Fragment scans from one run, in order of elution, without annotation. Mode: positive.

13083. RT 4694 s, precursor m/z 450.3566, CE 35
[391.4164,100]
[307.3154,98]
[432.1728,96]
[293.1901,86]
[205.1289,62]
[390.4571,61]
[435.2150,60]
[321.3847,57]
[201.1656,52]
[369.9102,42]
[189.0659,39]
[436.3343,37]
[365.1453,30]
[157.0329,28]
[233.1853,27]
[378.2516,26]
[265.1920,26]
[361.1732,24]
[241.1126,24]
[131.0950,23]
[415.4961,22]
[176.9593,22]
[359.8938,22]
[149.1231,21]
[393.3775,20]
[433.1525,20]
[419.3124,20]
[284.2405,19]
[316.0674,18]
[297.0725,18]
[347.2304,17]
[357.0718,16]
[181.0585,16]
[431.2368,16]
[406.4181,16]
[165.1811,15]

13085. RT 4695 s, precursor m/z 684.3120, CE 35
[397.2172,100]
[310.1961,7]
[369.1476,4]

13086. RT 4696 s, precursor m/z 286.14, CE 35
[201.0076,100]

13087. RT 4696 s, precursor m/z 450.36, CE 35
[307.3557,100]
[432.3613,93]
[321.3291,77]
[335.3574,71]
[418.3167,68]
[279.1515,62]
[406.2459,61]
[271.2657,60]
[293.2085,60]
[177.1967,59]
[361.0107,57]
[151.1927,50]
[361.9526,44]
[433.2869,42]
[311.0840,42]
[394.4582,41]
[426.8933,40]
[164.9343,38]
[314.9988,38]
[163.0799,35]
[407.0470,35]
[431.5089,34]
[191.1142,34]
[187.1553,33]
[213.0001,32]
[227.1941,28]
[421.2334,27]
[413.8826,27]
[283.2402,23]
[137.0740,22]
[223.2678,19]
[289.2138,19]
[218.1426,18]
[387.1978,17]
[321.9754,16]
[365.4395,16]

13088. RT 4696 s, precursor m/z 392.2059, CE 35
[371.7291,100]
[375.0227,84]
[328.9433,60]
[237.9434,25]
[362.2285,24]
[270.2833,21]
[379.0175,19]
[323.9241,17]
[352.1147,16]
[279.8718,14]
[299.0610,13]
[255.0977,12]
[335.2044,10]

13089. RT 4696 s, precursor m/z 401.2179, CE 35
[288.1622,100]
[383.2159,10]
[113.9075,6]
[329.2072,6]
[355.1600,4]

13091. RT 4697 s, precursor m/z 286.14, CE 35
[201.0081,100]

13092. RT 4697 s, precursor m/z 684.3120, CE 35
[397.1977,100]
[310.2495,12]
[398.3965,5]
[369.3553,4]
[665.6100,3]

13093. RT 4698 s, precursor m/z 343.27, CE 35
[325.2548,100]
[307.3091,4]

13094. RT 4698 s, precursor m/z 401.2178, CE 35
[288.1621,100]
[341.2677,14]
[114.0979,11]
[382.9773,11]
[342.2833,6]
[329.1656,5]
[201.0518,5]
[166.8383,4]
[313.1645,4]
[239.0120,4]
[179.0872,3]

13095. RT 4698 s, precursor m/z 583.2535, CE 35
[565.3661,100]
[568.3533,77]
[569.3967,20]
[402.1824,15]
[343.2461,15]
[566.2892,11]
[548.4244,8]
[523.2368,8]
[297.1558,5]
[415.5099,5]
[539.4911,5]
[510.3678,4]
[567.2454,4]
[522.5921,4]
[403.3221,3]
[555.0035,3]
[555.7106,3]

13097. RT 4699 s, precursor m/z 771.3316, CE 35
[397.2096,100]

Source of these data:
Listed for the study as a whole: food metagenome, blank sample
MS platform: LTQ-FT (Thermo Fisher Scientific)
Sample: food: Pork sausage Vienna; organism: food metagenome
Data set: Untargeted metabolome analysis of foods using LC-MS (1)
